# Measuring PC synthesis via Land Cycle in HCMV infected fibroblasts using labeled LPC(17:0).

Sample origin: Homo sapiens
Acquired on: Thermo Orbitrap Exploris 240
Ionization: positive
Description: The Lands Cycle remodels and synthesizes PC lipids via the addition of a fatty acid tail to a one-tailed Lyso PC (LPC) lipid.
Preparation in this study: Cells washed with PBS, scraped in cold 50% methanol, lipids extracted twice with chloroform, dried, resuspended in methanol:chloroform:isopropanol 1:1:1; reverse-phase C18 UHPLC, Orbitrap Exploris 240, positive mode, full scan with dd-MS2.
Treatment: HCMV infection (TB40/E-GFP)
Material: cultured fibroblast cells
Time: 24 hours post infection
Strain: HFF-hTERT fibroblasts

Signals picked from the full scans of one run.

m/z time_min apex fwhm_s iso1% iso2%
968.864 12.87 1.1e5 12 - -
1346.150 12.87 9.5e4 20 - -
878.854 12.87 8.9e4 6 61 -
1064.958 12.87 7.9e4 6 - -
819.779 12.87 7.7e4 4 - -
1430.244 12.87 7.7e4 6 - -
908.776 12.87 7.4e4 20 - -
897.864 12.88 5.4e5 4 58 24
841.762 12.88 2.7e5 8 70 27
934.879 12.90 5.2e5 6 70 -
772.697 12.90 2.2e5 4 55 -
980.864 12.90 2.1e5 13 - -
906.885 12.90 2.1e5 6 65 -
856.790 12.90 1.5e5 4 61 -
913.762 12.90 1.3e5 6 59 -
922.912 12.90 1.1e5 4 - -
777.653 12.90 1.0e5 4 51 -
969.867 12.90 8.3e4 7 - -
822.791 12.91 8.0e4 4 54 -
862.822 12.93 2.4e5 9 66 19
946.916 12.93 1.8e5 9 80 -
867.778 12.93 1.1e5 8 63 -
689.621 12.94 6.8e4 11 42 -
981.279 12.95 8.1e4 5 125 -
792.759 12.95 7.0e4 4 45 -
918.848 12.96 7.5e5 8 63 25
1002.942 12.96 5.0e5 8 67 26
722.681 12.96 3.9e5 6 51 16
806.775 12.96 3.3e5 6 69 21
727.636 12.96 2.9e5 5 53 15
923.804 12.97 1.9e5 6 66 26
829.762 13.00 2.8e5 5 75 18
824.807 13.01 6.0e5 5 54 16
908.900 13.01 5.9e5 5 62 22
885.864 13.01 3.7e5 5 63 23
890.818 13.01 1.2e5 6 61 -
551.540 13.01 1.1e5 5 - -
894.885 13.01 9.6e4 5 77 -
961.819 13.01 8.4e4 8 - -
866.854 13.01 7.0e4 5 52 -
